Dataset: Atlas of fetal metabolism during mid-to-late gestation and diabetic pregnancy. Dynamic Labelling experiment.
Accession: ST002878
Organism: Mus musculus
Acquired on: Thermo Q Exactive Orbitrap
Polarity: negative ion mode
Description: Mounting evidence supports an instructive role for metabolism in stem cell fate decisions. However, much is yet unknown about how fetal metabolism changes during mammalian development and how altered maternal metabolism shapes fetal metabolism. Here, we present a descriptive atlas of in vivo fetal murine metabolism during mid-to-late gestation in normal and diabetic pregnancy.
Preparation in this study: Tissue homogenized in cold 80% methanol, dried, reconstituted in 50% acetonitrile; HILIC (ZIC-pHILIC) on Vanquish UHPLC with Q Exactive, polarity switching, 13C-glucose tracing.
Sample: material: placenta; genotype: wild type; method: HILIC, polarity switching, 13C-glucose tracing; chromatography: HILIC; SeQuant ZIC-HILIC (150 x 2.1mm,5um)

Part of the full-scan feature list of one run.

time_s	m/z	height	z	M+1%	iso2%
365	101.0231	1.5e6	-	-	-
365	341.1707	3.7e5	-	-	-
368	136.0319	6.7e5	1	18	-
368	225.0370	4.8e5	-	-	-
368	139.0419	4.4e5	-	-	-
368	138.0386	2.9e5	-	-	-
371	94.9793	2.2e6	-	-	-
371	584.3383	3.5e5	1	29	-
371	705.4122	2.5e5	1	36	-
374	222.0974	4.1e6	1	8	1
374	262.1289	2.8e6	1	11	1
374	169.0970	2.0e6	1	8	-
374	146.0809	1.2e6	1	5	-
374	73.0281	1.0e6	1	3	-
374	160.0966	7.9e5	1	6	-
374	544.3071	7.4e5	1	25	5
374	102.0264	4.8e5	1	13	-
374	83.0125	4.6e5	-	-	-
374	71.0125	3.3e5	-	-	-
374	423.2338	3.1e5	1	23	-
374	283.0291	3.1e5	1	15	-
374	203.1027	2.6e5	-	-	-
377	173.0080	3.6e6	1	6	1
377	158.1174	3.1e6	1	7	-
377	164.0374	1.2e6	-	-	-
377	111.0186	9.0e5	1	6	10
377	99.0438	8.0e5	1	4	-
377	287.0514	7.7e5	1	13	5
377	163.0235	4.3e5	-	-	-
377	103.0023	3.8e5	-	-	-
377	542.3278	3.2e5	1	28	-
377	144.1016	2.8e5	-	-	-
377	220.1180	2.7e5	-	-	-
380	173.0919	3.6e6	1	7	-
380	142.9973	1.3e6	1	5	-
380	80.9155	4.3e5	-	-	-
380	78.9175	3.6e5	-	-	-
383	196.0734	4.2e5	-	-	-
383	102.0547	3.1e5	-	-	-
386	279.0522	1.6e6	-	-	-
